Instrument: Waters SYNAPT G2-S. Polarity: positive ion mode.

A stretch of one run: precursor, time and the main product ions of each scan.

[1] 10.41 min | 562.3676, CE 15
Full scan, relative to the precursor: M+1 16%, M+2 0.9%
strong (>30%): 562.3676 501.9420 420.7931 404.1490 368.2523 364.8881 359.3029 358.1701 232.8069 190.9142 122.9248
medium (5-30%): 313.1631 259.0106 249.1822

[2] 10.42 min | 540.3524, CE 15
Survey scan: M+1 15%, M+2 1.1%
strong (>30%): 540.3583 284.2710 271.3149 269.1385 258.8718
medium (5-30%): 533.3847 504.2313 503.9024 470.1924 459.7398 373.2812 371.2207 296.3212 241.3064

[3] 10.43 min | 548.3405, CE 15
strong (>30%): 532.3930 505.7829 418.3266 370.2662 313.2527 298.3470 284.8226 272.7938 272.7490 242.9286 221.0184 217.8376 204.0676 144.9294

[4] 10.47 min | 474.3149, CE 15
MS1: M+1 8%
strong (>30%): 474.3189 422.9792 365.6741 299.3531
medium (5-30%): 468.7911 460.5088 459.4285 454.9086 382.4235 227.8106 227.1280 199.0568 126.9743 110.1048

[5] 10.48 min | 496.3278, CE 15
strong (>30%): 491.4797 465.4936 455.1311 399.3892 372.8617 371.2657 307.2198 296.1389 239.1171 165.0152

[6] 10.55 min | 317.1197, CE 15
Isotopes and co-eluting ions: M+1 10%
strong (>30%): 317.1215 266.1415 259.1181 256.0908 105.0702
medium (5-30%): 271.1133 258.1328 243.0807 191.0267 161.1080 161.0921 133.0849

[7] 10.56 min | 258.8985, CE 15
strong (>30%): 214.1230 206.0720 202.1342 202.0775 175.1237 174.1147 173.1596 173.1452 159.1031 159.0972 146.0973 142.0786 119.0657 117.0425

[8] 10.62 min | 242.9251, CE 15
strong (>30%): 226.0833 211.0576 201.1126 186.1044 172.1119 163.1224 160.0862 142.0546 135.0917 105.0765
medium (5-30%): 176.0970 161.1102 144.0581 124.0851

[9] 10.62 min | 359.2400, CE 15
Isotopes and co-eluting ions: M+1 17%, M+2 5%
strong (>30%): 359.2404
weak (<5%): 315.1386 269.1380 240.2626 239.1081 225.1248 225.0329

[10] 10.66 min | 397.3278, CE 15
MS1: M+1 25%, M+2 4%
strong (>30%): 382.1917 357.1476 332.3771 326.1354 296.1540 279.7786 258.0235 242.9757 225.1602 213.1024 206.0354 157.0988 154.9690 112.8926

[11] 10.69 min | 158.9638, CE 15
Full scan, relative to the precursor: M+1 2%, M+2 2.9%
strong (>30%): 147.0912 146.0957 143.0712 131.0604
medium (5-30%): 145.0794

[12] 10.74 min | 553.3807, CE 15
strong (>30%): 553.3835
medium (5-30%): 515.5373 510.0241 501.2810 485.5814 424.9559 423.0153 419.2238 402.7261 397.6542 291.2900 216.8328 213.0371 122.8683

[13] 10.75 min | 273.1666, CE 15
strong (>30%): 273.1692 196.1136 160.0872
medium (5-30%): 230.0778 217.1136 190.1003 171.0895 158.0834 149.0933 103.0549

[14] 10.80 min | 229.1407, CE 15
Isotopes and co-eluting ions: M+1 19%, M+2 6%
strong (>30%): 229.1400 214.1167 198.1298 185.1187 176.1264 174.1013 171.0895 158.0981 158.0937 134.0768 120.0815 105.0523

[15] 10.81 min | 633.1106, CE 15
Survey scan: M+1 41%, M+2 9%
strong (>30%): 633.1199 633.1102 352.9261
medium (5-30%): 561.3574 546.0231 492.3722 487.7459 400.7687 325.0486 313.2599 226.9551 226.9485 158.9207 149.0187

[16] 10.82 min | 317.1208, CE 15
strong (>30%): 317.1168 277.9865
medium (5-30%): 317.1248 277.0836 249.0489 221.0941 186.1003 184.8887 184.1367 181.1019 107.0893 103.0504

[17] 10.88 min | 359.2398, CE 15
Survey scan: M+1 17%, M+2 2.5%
strong (>30%): 359.2375
medium (5-30%): 356.8697 326.9664 306.9130 293.3435 257.1834 241.9283 175.1557 163.1090 153.0697 135.1056
weak (<5%): 349.0226 286.0981 151.0752

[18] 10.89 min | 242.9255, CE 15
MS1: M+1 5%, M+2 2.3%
strong (>30%): 227.1545 224.1160 203.1532 201.1093 175.1068 174.9901 171.0923 160.0861 156.0689 136.0843 135.0929 123.1084 109.1006 107.0720

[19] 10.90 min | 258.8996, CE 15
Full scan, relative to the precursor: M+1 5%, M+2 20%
strong (>30%): 246.1593 235.1237 226.0535 212.1066 203.1315 176.1059 172.1115 162.0927 161.1061 151.0613 143.0846 136.0946 125.9776 105.0708

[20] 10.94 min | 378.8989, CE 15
strong (>30%): 369.3917 364.3019 329.8243 312.1200 296.0866 237.1395 234.1160 225.0953 224.1155

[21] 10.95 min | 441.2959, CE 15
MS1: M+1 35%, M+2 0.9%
strong (>30%): 441.2944
medium (5-30%): 424.9284 365.1318 335.9482 327.1861 170.0950 167.1089 149.1354

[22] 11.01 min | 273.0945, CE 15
strong (>30%): 263.2466 232.9854 229.2263 186.1241 177.0789 171.0923 169.0543 166.9192 162.1028 141.0735 130.0641 129.0470 123.0938
medium (5-30%): 198.1061

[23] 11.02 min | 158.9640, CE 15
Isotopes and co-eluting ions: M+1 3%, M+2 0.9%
strong (>30%): 148.1025 143.0736 124.0756 121.0746 107.0732

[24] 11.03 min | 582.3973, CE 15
strong (>30%): 582.4023
medium (5-30%): 311.2053 106.9513
weak (<5%): 546.9548 491.0491 490.1771 383.3164 298.8602 252.0240 244.8641 195.9978 191.0779 174.9376 160.9029

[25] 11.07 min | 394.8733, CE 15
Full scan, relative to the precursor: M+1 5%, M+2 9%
strong (>30%): 393.2438 386.3571 357.1535 352.1102 336.1092 329.1152 323.1848 280.2826 199.1213 196.0917 124.9244 122.9255
medium (5-30%): 272.8669

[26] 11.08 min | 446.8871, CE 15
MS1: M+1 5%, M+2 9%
strong (>30%): 445.3139 411.4253 373.8688 366.0956 306.3509 270.9162 269.1114 268.1366 265.8318 175.0346 153.0906 130.9180 106.8972

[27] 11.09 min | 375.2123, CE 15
strong (>30%): 322.1177 301.1330 250.9513 222.1050 200.1177 180.9942 106.9515
medium (5-30%): 360.7875 358.0405 169.0771 134.9810

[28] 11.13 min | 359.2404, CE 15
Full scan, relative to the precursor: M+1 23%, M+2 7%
strong (>30%): 359.2399
weak (<5%): 344.3328 321.1773 309.3450 296.3497 226.0441 191.1424 186.9166

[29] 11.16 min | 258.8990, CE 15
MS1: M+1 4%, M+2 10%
strong (>30%): 218.1561 214.0527 202.1297 200.0774 173.1050 172.1144 163.0899 160.0860 159.0911 147.0886 146.0923 130.0666 123.0775

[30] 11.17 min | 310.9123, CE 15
strong (>30%): 293.1741 285.1749 269.1919 255.0567 253.0989 251.1415 241.1102 211.1210 148.0889 144.1008
medium (5-30%): 303.8580 268.1560 186.1296 145.0641

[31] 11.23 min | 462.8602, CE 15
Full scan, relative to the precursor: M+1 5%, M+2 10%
strong (>30%): 382.2345 306.0297 274.8654 227.2646 200.8622 124.9244 122.9250
medium (5-30%): 422.2566 346.9576 296.7758 256.9793 176.8952 136.9615 106.9537

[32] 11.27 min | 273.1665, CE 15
strong (>30%): 273.1658
medium (5-30%): 231.2123 186.1286 185.1072 174.1028 165.0668 163.1117 158.0920 143.0813 134.9242 122.9261 104.0604

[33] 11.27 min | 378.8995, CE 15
strong (>30%): 363.2657 348.8027 346.8528 339.2180 313.1399 293.1804 271.7335 260.0441 186.9125 182.0999 171.0794 134.0701 123.1017

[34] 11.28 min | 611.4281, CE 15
strong (>30%): 611.4246
medium (5-30%): 595.7095 424.0064 281.0501 267.0027 266.1868 258.8997 258.8937 221.0855 147.0681 122.9275 122.9221 112.8986 106.9503

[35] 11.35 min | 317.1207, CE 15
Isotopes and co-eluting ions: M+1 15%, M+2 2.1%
strong (>30%): 317.1241 288.8304 277.1382
medium (5-30%): 277.0838 203.8172 181.1637 170.1077 138.1579

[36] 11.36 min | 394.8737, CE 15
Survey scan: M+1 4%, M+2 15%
strong (>30%): 383.1291 367.2554 357.1396 352.0937 345.3577 336.9507 262.0678 260.2339 232.9471 206.9986
medium (5-30%): 357.1512

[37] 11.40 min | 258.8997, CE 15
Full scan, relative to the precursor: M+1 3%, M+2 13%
strong (>30%): 240.2672 232.1074 210.1700 188.1229 186.0988 180.1169 180.0653 179.1154 163.1107 160.1148 144.0478 117.0544

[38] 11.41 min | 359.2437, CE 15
strong (>30%): 359.2481 237.1280 177.0781 103.0527
medium (5-30%): 321.1833 316.2315 315.8371 303.1054 262.1191

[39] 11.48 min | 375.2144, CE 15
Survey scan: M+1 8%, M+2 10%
strong (>30%): 304.1804 302.1272 294.1707 252.1230 241.0053 207.0881 186.2122 174.9388 139.1223 124.0861 105.0438

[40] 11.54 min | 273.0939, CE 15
strong (>30%): 245.1171 231.1593 206.9742 202.1615 197.0957 189.0682 174.1303 161.0850 160.1111 149.0821 147.1050 129.8425 126.0674 121.0895

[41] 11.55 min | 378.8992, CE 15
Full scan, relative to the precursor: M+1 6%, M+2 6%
strong (>30%): 339.1534 337.2403 243.0242 205.0110 201.0455 195.0051 194.9985 186.9137 131.0463

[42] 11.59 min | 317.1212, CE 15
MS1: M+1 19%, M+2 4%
strong (>30%): 317.1250 317.1179 289.8176
medium (5-30%): 261.1558 249.1094 232.8140 217.1142 184.8844 171.0660 131.0556

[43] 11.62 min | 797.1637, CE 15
strong (>30%): 598.8754 389.0969 122.9259 112.8973
medium (5-30%): 797.1730 662.1296 612.7109 379.8688 371.1185 300.7992 255.9826 242.9253 232.9004 114.8961

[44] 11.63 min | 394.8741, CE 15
strong (>30%): 357.1402 355.1496 337.1599 308.2400 282.2164 246.1860 203.0658 134.0979 124.9241 122.9264

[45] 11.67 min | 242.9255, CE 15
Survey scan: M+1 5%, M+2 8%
strong (>30%): 231.2644 226.0767 225.0757 215.0190 204.1503 197.1096 188.0999 183.1153 175.1206 165.1109 133.0793 124.0898 119.0586 117.0704

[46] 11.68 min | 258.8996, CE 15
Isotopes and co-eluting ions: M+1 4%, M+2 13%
strong (>30%): 243.1298 242.2535 232.1905 203.1939 201.1072 190.1065 177.1047 163.1229 162.1144 149.0693 148.1181 133.1001 122.0711 121.0775

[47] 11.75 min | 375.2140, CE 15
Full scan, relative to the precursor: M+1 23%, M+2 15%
strong (>30%): 330.1670 256.2368 254.1081 221.9910 195.9695 174.9372 165.1125 164.9962 106.9505

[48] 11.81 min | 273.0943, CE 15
strong (>30%): 234.9393 232.2335 223.0481 218.1787 216.1716 215.1530 196.1105 194.0708 190.1001 190.0867 136.0895 124.0875 108.0636 107.0725

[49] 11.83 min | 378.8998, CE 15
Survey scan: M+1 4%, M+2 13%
strong (>30%): 313.3412 249.1197 238.9940 231.1404 230.9400 200.0297 167.0835

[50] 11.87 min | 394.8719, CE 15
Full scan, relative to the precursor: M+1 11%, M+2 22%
strong (>30%): 370.2135 356.1862 268.3008 253.1942 250.2108 243.1025 134.1005 122.9265
medium (5-30%): 357.1402 349.2392 214.0943 162.9977

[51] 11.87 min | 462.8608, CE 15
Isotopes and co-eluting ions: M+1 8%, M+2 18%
strong (>30%): 459.4267 445.4174 437.7003 406.1497 404.1745 327.0399 305.8425 303.2476 294.1266 244.0061 241.1250 216.8168 191.9925 122.9241

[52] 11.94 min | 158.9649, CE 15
strong (>30%): 147.1033 147.0778 144.0813 133.0770 130.0676

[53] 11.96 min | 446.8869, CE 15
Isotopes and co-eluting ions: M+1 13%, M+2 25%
strong (>30%): 403.3520 344.0410 231.0939 212.8562 140.0757 108.9492 106.9501

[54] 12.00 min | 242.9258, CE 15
strong (>30%): 233.7383 219.1508 212.1024 199.0504 189.0598 188.0822 185.1073 172.0858 171.1066 153.0071 147.0774 136.0908 131.0777 105.0456

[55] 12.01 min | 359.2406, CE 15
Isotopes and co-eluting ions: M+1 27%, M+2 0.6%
strong (>30%): 359.2404
medium (5-30%): 341.9946 326.9633 313.2020 282.8322
weak (<5%): 170.9437

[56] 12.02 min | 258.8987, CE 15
strong (>30%): 239.9506 231.1459 215.1315 212.0731 178.0979 160.1055 159.0894 158.0821 123.9425 121.1228 115.0531 105.0590
medium (5-30%): 214.0964 174.1026

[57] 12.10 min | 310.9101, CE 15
strong (>30%): 229.1416 154.0610 148.0911 135.0819 107.0629

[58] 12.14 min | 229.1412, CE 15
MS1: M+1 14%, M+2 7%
strong (>30%): 229.1440 204.1587 190.1092 154.0517 144.0786 132.0700 109.1027
medium (5-30%): 202.1335 186.1025 185.1126 184.0864 146.0741 130.0642 117.0591

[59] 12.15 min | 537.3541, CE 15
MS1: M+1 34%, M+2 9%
strong (>30%): 537.3547 522.4090 512.2082 432.0098 383.1732 380.6690 342.0171 334.8682 328.9755 315.1506 200.8618 147.0649 114.8962 112.8968

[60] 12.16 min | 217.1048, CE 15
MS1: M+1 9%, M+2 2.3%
strong (>30%): 217.1013 200.0820 177.1266 177.0495 161.0922 154.0668 148.0846 134.0770 132.0634 128.0605 122.0944 106.0673

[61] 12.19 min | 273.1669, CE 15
strong (>30%): 273.1679 219.0582 215.1222 204.1355 180.0779 179.1205 171.1024 155.0823 150.0697 149.0802 122.9241 118.0663
medium (5-30%): 212.1097 159.0927

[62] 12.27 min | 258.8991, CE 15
strong (>30%): 245.1034 230.0749 201.0782 192.1997 184.0435 179.1143 170.0950 165.1006 160.0765 146.0935 135.1173 131.0630 120.0814 105.0716

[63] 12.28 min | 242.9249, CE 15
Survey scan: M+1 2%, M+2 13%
strong (>30%): 213.1404 203.1523 198.1081 188.1211 186.0927 184.0838 180.1289 172.1108 160.0816 124.0881 124.0828
medium (5-30%): 203.1165 193.0026

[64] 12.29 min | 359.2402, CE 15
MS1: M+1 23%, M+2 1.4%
strong (>30%): 359.2403
medium (5-30%): 298.8219 269.3348 258.2885 251.1024 223.8870 186.9130 156.9899
weak (<5%): 324.7253 121.9483

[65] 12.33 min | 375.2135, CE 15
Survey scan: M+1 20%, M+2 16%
strong (>30%): 361.4249 299.9052 294.1882 290.8133 276.8458 259.1450 232.1072 230.0937 214.8433 210.1188 163.1102 155.8095 126.9342
medium (5-30%): 261.2333

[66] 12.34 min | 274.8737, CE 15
strong (>30%): 201.0457
medium (5-30%): 263.1443 257.2057 250.1316 232.1670 210.0993 201.0535 181.0853 171.0365 152.0580 133.0245 129.9943 125.1092 120.0830

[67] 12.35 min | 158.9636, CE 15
strong (>30%): 145.0779 143.0602 109.1911

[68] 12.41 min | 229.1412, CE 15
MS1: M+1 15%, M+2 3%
strong (>30%): 175.1095 171.1038 171.0923 170.1528 161.1000 161.0746 159.0942 147.1180 147.0557 136.0869 134.0979 133.0846 130.0653 118.0615

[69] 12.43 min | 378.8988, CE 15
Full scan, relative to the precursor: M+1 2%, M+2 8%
strong (>30%): 279.1552 262.2127 151.9581

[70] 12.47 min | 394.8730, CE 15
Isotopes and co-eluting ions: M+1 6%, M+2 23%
strong (>30%): 385.6821 377.4182 357.1574 357.1492 331.1432 319.2215 258.1394 249.1037 246.0538 230.1296 227.0361 190.1585 141.0677 109.0684

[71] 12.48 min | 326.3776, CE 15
strong (>30%): 326.3736 265.1352
medium (5-30%): 311.0819 223.9139 191.0643 186.1017 115.9636

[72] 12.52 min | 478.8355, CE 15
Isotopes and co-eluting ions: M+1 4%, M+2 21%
strong (>30%): 475.0674 451.8869 449.4219 419.1605 415.1496 413.2658 262.0361 261.0670 227.1967 223.1106 122.9243
medium (5-30%): 373.1545 204.0349 117.1171

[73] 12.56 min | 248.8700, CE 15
strong (>30%): 235.1339 211.1250 205.1259 192.1125 189.1553 178.1475 174.0950 135.0942 130.8319 126.0929 122.0958 121.0773

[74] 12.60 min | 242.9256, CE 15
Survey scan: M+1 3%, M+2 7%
strong (>30%): 232.8611 225.0756 211.0400 198.0946 166.0728 145.0804 144.0818 143.0604 132.0796 122.0822
medium (5-30%): 171.0962

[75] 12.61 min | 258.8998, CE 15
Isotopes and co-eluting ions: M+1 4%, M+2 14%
strong (>30%): 226.1196 203.1618 202.1580 201.0814 187.1019 175.0993 159.0898 147.0999 135.0916 130.0632 123.0913
medium (5-30%): 245.1154 145.0777 122.0605

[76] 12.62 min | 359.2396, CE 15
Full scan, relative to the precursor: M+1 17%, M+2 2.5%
strong (>30%): 359.2437 359.2375
medium (5-30%): 341.1122 339.2086 315.1384 301.1329 261.1168 158.9668 119.0860
weak (<5%): 293.0114 284.7582 233.7800

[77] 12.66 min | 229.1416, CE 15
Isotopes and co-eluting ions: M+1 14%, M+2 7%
strong (>30%): 227.0998 191.1328 189.1257 188.0830 178.1237 161.1102 158.0732 146.0614 144.0811 131.0609 129.0690 127.0534 118.0664 102.9549

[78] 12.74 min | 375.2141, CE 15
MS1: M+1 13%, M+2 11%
strong (>30%): 375.2126 316.2345 306.0639 303.1375 302.1897 284.7021 270.9116 252.8945 249.0808 212.0277 209.1282 189.8948 172.8165 150.1696

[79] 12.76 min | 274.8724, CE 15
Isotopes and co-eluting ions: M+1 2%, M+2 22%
strong (>30%): 201.0423
medium (5-30%): 263.1038 260.1980 232.1070 232.0890 229.1296 217.1148 186.0210 181.0918 171.0364 168.0809 134.0614 118.0662 115.0507

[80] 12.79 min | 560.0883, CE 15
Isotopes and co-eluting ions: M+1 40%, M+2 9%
strong (>30%): 523.3696 517.3030 509.1244 501.4667 491.1591 482.9702 431.2426 426.1266 270.8577 258.9062 256.9700 206.8879 122.9238 117.1417

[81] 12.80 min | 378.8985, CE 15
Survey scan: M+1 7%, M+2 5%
strong (>30%): 227.1525 168.9832 124.9238 121.0990

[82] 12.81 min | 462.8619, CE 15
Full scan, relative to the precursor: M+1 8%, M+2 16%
strong (>30%): 424.0675 383.0282 378.1342 320.7612 260.9543 251.1346 245.9177 244.9548 233.0547 223.1789 177.0173 150.0903 139.0397 107.1051

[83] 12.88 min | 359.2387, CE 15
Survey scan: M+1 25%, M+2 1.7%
strong (>30%): 359.2360
medium (5-30%): 341.3625 315.1375 307.1645 294.1410 274.1868 271.1100 224.0265 186.1181 156.0961 132.9839

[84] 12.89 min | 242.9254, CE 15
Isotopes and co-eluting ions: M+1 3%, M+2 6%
strong (>30%): 216.1097 215.1561 215.1349 213.0658 189.1372 184.0858 182.1190 175.0875 160.1161 157.1026 144.0594 137.1036 135.0792 124.0874

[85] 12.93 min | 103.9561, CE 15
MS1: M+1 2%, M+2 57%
strong (>30%): 102.6564

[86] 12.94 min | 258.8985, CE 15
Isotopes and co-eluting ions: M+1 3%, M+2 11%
strong (>30%): 220.1569 186.1292 184.0746 176.1457 176.1402 173.0620 170.0989 166.0969 163.1261 161.1081 123.0915 121.0749 117.0520 103.0825

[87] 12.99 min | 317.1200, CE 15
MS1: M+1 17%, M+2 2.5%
strong (>30%): 317.1209 315.2901 296.3579 294.7239 293.3482 271.1134 262.7740 252.9701 245.1933 219.0914 201.1272 196.1155 175.8620 131.0580

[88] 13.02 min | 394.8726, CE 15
strong (>30%): 350.1626 322.2503 321.2415 311.0859 282.2627 120.9473 117.0681 107.9891
medium (5-30%): 209.0866

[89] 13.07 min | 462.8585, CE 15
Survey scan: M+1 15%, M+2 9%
strong (>30%): 383.1595 341.2672 301.1129 278.0493 226.9530 206.2371 190.9129 159.0793 122.9233
medium (5-30%): 370.1893

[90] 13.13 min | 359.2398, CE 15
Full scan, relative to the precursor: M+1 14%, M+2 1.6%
strong (>30%): 359.2422
medium (5-30%): 240.7308 201.1032 136.0864
weak (<5%): 315.1430 305.1284 288.1124 240.1401 185.1121 100.1244

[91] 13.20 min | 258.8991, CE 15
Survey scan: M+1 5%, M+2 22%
strong (>30%): 231.1879 231.0744 213.0693 205.1371 203.1310 201.1394 200.2056 191.1547 184.0294 175.1245 134.0997 118.0523 106.0653 101.8675
